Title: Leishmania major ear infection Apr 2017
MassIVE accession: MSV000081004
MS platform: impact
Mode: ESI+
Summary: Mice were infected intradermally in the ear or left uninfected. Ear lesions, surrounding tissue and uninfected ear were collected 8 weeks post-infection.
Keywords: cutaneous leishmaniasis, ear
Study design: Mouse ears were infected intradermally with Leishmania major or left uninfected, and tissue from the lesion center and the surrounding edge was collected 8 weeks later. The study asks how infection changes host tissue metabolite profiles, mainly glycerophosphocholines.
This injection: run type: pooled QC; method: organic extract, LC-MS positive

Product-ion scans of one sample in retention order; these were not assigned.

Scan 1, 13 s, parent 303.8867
strong (>30%): 263.907
medium (5-30%): 245.898 264.908 227.885 261.916 281.917 237.885 265.908 246.911 236.912
weak (<5%): 275.896 279.912 267.905 242.921 282.920 253.882 198.885 276.897

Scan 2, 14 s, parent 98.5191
strong (>30%): 87.012 96.017 90.954
medium (5-30%): 86.020 81.985 95.021 84.973

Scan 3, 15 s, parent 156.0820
strong (>30%): 110.078
medium (5-30%): 83.068 93.051 140.147 95.067 82.059 156.083 106.999 81.054
weak (<5%): 110.057 84.069 105.009 112.096 84.090 111.063 111.084 100.030 97.016

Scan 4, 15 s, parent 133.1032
strong (>30%): 90.062
medium (5-30%): 116.080 112.027 105.010 114.074 105.044 92.046 86.097 76.046 111.006 86.068 113.035 97.015 118.847

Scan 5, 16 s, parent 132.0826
strong (>30%): 90.062 132.083
medium (5-30%): 87.062 87.087 115.057 86.107
weak (<5%): 102.978 78.023 116.077 88.029 86.034 97.996 87.030 102.096 84.052 85.057 120.043 91.066

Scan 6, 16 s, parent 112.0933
strong (>30%): 95.067
medium (5-30%): 112.094 83.067
weak (<5%): 96.069 82.060 81.053 96.087 90.046 97.017 110.076 88.997 93.048 110.002 84.087

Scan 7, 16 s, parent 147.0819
strong (>30%): 84.052 84.089
medium (5-30%): 130.057 85.055
weak (<5%): 102.061 130.093 85.036 86.040 147.080 84.967

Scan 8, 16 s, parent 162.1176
strong (>30%): 162.117 103.045 85.036 102.099
medium (5-30%): 84.050 117.003 136.937 102.976
weak (<5%): 112.047 101.897 130.054 127.979 98.988 80.994 90.064 132.977 144.072 86.039

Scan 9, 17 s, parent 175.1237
strong (>30%): 175.125 130.104 116.077
medium (5-30%): 158.094 84.088 98.067 112.097
weak (<5%): 98.979 84.970 97.014 135.083 114.111 113.099 88.083 131.112 78.037 117.077 98.051

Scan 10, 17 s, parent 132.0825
strong (>30%): 90.063 132.084
medium (5-30%): 87.062 114.073 88.029 87.087
weak (<5%): 84.968 91.064 115.056 86.104 86.077 102.096 121.036 98.103 74.961 84.085 85.972 123.016

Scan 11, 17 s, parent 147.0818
strong (>30%): 84.052
medium (5-30%): 84.088 130.055
weak (<5%): 85.056 102.062 97.016 87.053 101.078 84.023 85.072

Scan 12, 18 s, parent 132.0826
strong (>30%): 132.082 90.062
medium (5-30%): 87.062 84.965 88.031 87.086
weak (<5%): 114.071 85.055 84.053 86.103 74.982 86.995 111.011 88.049 84.067 116.033 116.079 102.098

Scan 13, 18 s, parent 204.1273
strong (>30%): 85.036 204.127
medium (5-30%): 199.999 86.039 84.966 174.989 88.095 176.974 98.992 85.092 145.054 153.038 100.076 158.971 200.990 181.985 74.940 177.028

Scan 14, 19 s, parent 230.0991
strong (>30%): 127.039 174.992 168.981 100.029
medium (5-30%): 90.955 106.056 122.974 156.979 158.013 114.029 114.974 192.936 84.966 160.033 86.102 84.053 163.005 183.001

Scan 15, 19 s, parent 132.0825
strong (>30%): 132.082 90.062
medium (5-30%): 87.065 86.103 84.968 102.977 87.085 86.069 103.998 85.055 91.059 116.959 113.965 97.002 87.033 97.999 99.008
weak (<5%): 84.051

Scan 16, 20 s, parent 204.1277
strong (>30%): 85.035
medium (5-30%): 184.974 84.967 204.128 166.964 176.987 76.048 84.050 154.954 142.985 189.004 148.981 174.992 199.996 103.062 77.979 87.052 120.061

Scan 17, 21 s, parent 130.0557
strong (>30%): 84.052
medium (5-30%): 104.003 130.056 84.088 84.968 102.975
weak (<5%): 85.056 90.061 94.997 113.006 88.959 124.980 82.073 86.025 124.032 127.987 74.983 90.955

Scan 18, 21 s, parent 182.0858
strong (>30%): 136.082 91.061 119.055 123.049 95.057
medium (5-30%): 90.954 97.975 131.979 105.051 113.970 118.948 182.084 111.032 107.055 108.965 84.967 152.958 124.052

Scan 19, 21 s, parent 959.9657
strong (>30%): 959.965 922.007
medium (5-30%): 558.449 677.984 921.843 116.082 518.966 175.992 95.017 130.107 451.884 185.940 291.071 597.644 761.057 767.562 490.770 675.989

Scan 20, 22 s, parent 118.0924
strong (>30%): 118.092 104.003
medium (5-30%): 84.968 95.002 78.988 76.937 105.001 95.124 102.963 85.075 89.971 97.005 100.997 103.062
weak (<5%): 81.987 105.052 80.999 106.966

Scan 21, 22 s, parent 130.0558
strong (>30%): 84.052
medium (5-30%): 104.003 130.055 84.967 95.000
weak (<5%): 84.087 85.055 113.006 87.085 85.090 97.017 88.031 106.013 76.989 127.018 88.994 117.944 121.977

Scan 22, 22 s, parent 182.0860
strong (>30%): 136.080 91.061 123.050 95.057 113.970 119.056 97.976
medium (5-30%): 105.050 131.981 90.954 84.969 107.057 147.048 137.084 74.961 95.979 115.982 142.989

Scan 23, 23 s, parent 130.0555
strong (>30%): 84.051
medium (5-30%): 104.004 84.968 130.055 86.105
weak (<5%): 94.997 85.055 84.089 90.062 88.958 97.015 105.002

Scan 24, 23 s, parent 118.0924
strong (>30%): 104.003 118.094
medium (5-30%): 97.038 95.001 97.001 91.054
weak (<5%): 87.004 100.949 90.956 104.101

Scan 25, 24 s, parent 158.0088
strong (>30%): 142.990 133.984 97.015
medium (5-30%): 79.005 84.049 107.001 125.012 104.003 106.972 84.964 130.093 94.999 130.985 96.999 76.989 105.004 152.959 104.979

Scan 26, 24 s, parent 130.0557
strong (>30%): 84.052
medium (5-30%): 104.002 84.967 86.104 94.998
weak (<5%): 130.055 85.057 90.065 97.016 87.061 84.030 102.978 98.000 84.088 114.980 116.934

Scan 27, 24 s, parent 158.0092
strong (>30%): 142.990 133.986
medium (5-30%): 97.014 134.949 79.006 125.007 113.972 143.982 115.011 115.976 134.979 152.959 118.950 107.002 104.003 136.008 86.028 128.014

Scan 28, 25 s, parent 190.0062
strong (>30%): 84.968 84.052 174.977
medium (5-30%): 140.970 176.026 152.959 158.977 144.004 79.004 102.977 85.058 121.972 132.959 86.105 116.978 119.008 170.975 141.010

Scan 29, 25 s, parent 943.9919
strong (>30%): 943.996
medium (5-30%): 691.458 376.925 391.955 832.731 174.020 357.415 104.117 152.035 802.189 890.332 287.973 671.778 917.908 175.122 353.273 541.374 704.056

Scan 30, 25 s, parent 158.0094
strong (>30%): 142.989 133.986 97.014
medium (5-30%): 124.979 134.949 104.005 125.008 107.000 79.006 134.985 118.949 101.000 106.968 115.973 113.970 116.977 152.960 140.016

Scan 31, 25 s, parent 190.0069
strong (>30%): 84.967 84.051
medium (5-30%): 174.979 140.004 176.981 102.976 134.948 130.056 156.979 120.987 158.995 158.016 186.010 131.965 138.998 158.971 177.011 136.965

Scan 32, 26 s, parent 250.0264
strong (>30%): 234.957 158.017 84.967
medium (5-30%): 140.010 190.967 236.960 176.028 234.921 199.930 168.003 207.122 216.949 133.989 198.936 138.039 204.026 84.048 174.993

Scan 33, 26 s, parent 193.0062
strong (>30%): 84.967
medium (5-30%): 165.013 128.993 170.969 134.953 110.089 124.996 182.998 88.960 124.050 116.938 135.948 174.963 181.000 168.929 183.027 132.963 151.035

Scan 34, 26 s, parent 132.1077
strong (>30%): 86.104 84.967
medium (5-30%): 104.003 84.051 85.054 87.106 102.976
weak (<5%): 90.059 86.056 120.985 87.000 97.016 100.094 116.938 132.107 125.991 74.983 94.999

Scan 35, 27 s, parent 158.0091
strong (>30%): 142.990 97.015 133.986 125.009
medium (5-30%): 124.979 115.977 88.998 106.998 131.979 151.993 143.988 97.971 94.997 79.004 134.947 85.990 134.154 131.075

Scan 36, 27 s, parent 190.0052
strong (>30%): 84.968 174.978 84.052 158.981
medium (5-30%): 130.060 102.976 144.000 159.003 134.949 152.956 170.962 111.028 120.985 140.001 158.016 90.956 102.067 130.039

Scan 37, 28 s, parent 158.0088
strong (>30%): 142.990 133.984
medium (5-30%): 97.016 79.004 124.978 97.006 106.998 115.974 152.960 134.948 90.955 118.953 103.999 84.052 125.008 84.024 143.982 130.094

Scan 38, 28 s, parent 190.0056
strong (>30%): 84.967 84.052 86.103
medium (5-30%): 158.018 140.980 174.996 102.975 160.985 170.966 106.997 174.980 130.053 172.991 122.964 90.955 122.004 164.951 100.999

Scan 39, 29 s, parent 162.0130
strong (>30%): 142.991 133.986 84.967 134.947
medium (5-30%): 104.003 114.976 102.981 107.001 103.989 78.989 124.981 145.955 116.977 136.955 99.969 92.996 97.972 94.996

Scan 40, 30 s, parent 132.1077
strong (>30%): 86.104
medium (5-30%): 84.967
weak (<5%): 87.107 102.978 124.980 99.012 105.012 84.050 104.000 113.972 111.021 74.984 97.017 125.012

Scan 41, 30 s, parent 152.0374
strong (>30%): 134.947 105.010 79.006 116.937
medium (5-30%): 81.041 131.979 137.015 100.030 97.016 74.969 136.087 125.014 107.053 97.000 130.057 135.034 95.000 115.010

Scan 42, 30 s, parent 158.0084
strong (>30%): 142.990 133.986
medium (5-30%): 125.009 115.975 97.016 124.981 97.976 106.997 116.983 79.005 84.968 104.003 96.999
weak (<5%): 134.997 113.008 78.992 152.955 113.969

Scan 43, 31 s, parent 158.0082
strong (>30%): 142.990 133.985
medium (5-30%): 104.002 97.015 79.006 134.982 115.976 124.981 143.987
weak (<5%): 125.007 151.995 74.939 142.961 152.957 106.997 118.948 115.012 136.959

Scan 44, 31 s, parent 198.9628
strong (>30%): 174.982 84.969 176.985 188.977 158.975
medium (5-30%): 190.969 192.988 156.967 194.992 170.970 176.025 152.962 159.840 157.957 172.962 84.051 87.049 125.031

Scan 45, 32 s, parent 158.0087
strong (>30%): 142.990 133.987
medium (5-30%): 143.989 124.982 97.000 97.015 79.005 104.006 106.996 125.007
weak (<5%): 152.961 151.995 97.973 116.984 134.946 90.955 113.968 91.059

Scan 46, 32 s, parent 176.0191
strong (>30%): 84.967 97.012 79.006 156.968 134.942 152.958 158.971
medium (5-30%): 88.962 135.006 78.992 84.087 92.905 170.969 86.997 116.965 125.009 150.967 120.985

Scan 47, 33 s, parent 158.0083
strong (>30%): 142.989 133.985
medium (5-30%): 97.013 124.982 143.992 106.998 79.004 104.004 125.009
weak (<5%): 97.964 115.980 152.958 115.012 90.955 106.969 95.000 144.984 136.959

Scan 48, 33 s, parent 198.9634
strong (>30%): 174.983 176.984
medium (5-30%): 156.965 84.966 170.966 138.969 194.991 192.988 106.994 136.945 158.010 188.975 152.947 125.975 140.965 136.071 144.980 161.009

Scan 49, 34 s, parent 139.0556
strong (>30%): 121.047 93.052 139.058
medium (5-30%): 95.067 94.998 104.004 116.973 113.024 133.983 95.046 102.976 96.071 96.998 98.981 75.030 121.018 120.989
weak (<5%): 84.966

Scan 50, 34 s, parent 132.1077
strong (>30%): 86.104 84.968
medium (5-30%): 104.002 102.977 87.109
weak (<5%): 74.983 97.016 90.911 84.053 124.981 97.036 96.997 85.053 106.000 106.023 86.080 85.094 110.064

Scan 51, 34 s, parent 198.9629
strong (>30%): 174.985 84.968 170.967 176.986
medium (5-30%): 192.989 84.053 138.967 156.978 125.009 153.963 158.971 154.951 140.965 91.061 172.953 130.992 100.992 103.959

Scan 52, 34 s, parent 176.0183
strong (>30%): 84.967 97.013 156.975 107.000 149.017 102.978
medium (5-30%): 88.960 158.964 134.950 85.016 79.006 117.940 86.012 124.985 138.971 100.953 79.993 136.979

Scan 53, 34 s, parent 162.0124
strong (>30%): 142.992 84.966 134.948 133.986
medium (5-30%): 84.048 104.004 125.968 85.976 116.036 120.088 128.990 120.985 111.008 97.001 131.983 142.940 147.015 118.065

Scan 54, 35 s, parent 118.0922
strong (>30%): 104.002 94.998
medium (5-30%): 97.003 118.093 105.001
weak (<5%): 76.988 85.988 115.014 113.009 90.950 76.933 95.050

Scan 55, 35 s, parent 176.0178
strong (>30%): 84.966 156.967 97.001 157.969 116.988 170.964
medium (5-30%): 138.961 158.972 107.004 115.009 83.032 104.002 102.978 134.950 152.954 128.957 97.017 95.014

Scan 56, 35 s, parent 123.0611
strong (>30%): 123.061 80.057
medium (5-30%): 79.005 104.004 79.053 78.041 84.966 106.033 108.955 110.979 116.006 96.054
weak (<5%): 84.872

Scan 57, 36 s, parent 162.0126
strong (>30%): 142.990 133.987 84.967
medium (5-30%): 104.002 97.001 152.960 116.979 134.949 76.989 148.989 113.042 130.061 132.976 132.991 103.984 134.991 92.956 106.967

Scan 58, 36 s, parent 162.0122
strong (>30%): 142.991 84.967 133.986
medium (5-30%): 116.939 120.984 103.981 104.003 84.050 134.943 152.956 144.003 124.978 121.041 91.065 138.039 140.010 114.971 125.965

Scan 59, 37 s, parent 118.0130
strong (>30%): 104.003
medium (5-30%): 94.998 97.002 113.007 103.981
weak (<5%): 95.017 78.986 95.985 88.998 76.989 112.922 113.150

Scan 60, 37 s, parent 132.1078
strong (>30%): 84.966 86.104
medium (5-30%): 102.976 120.987 104.002 124.981 97.006 90.956 106.000 86.999 114.005 110.019 119.930 94.999 95.995 105.001 115.971 99.003
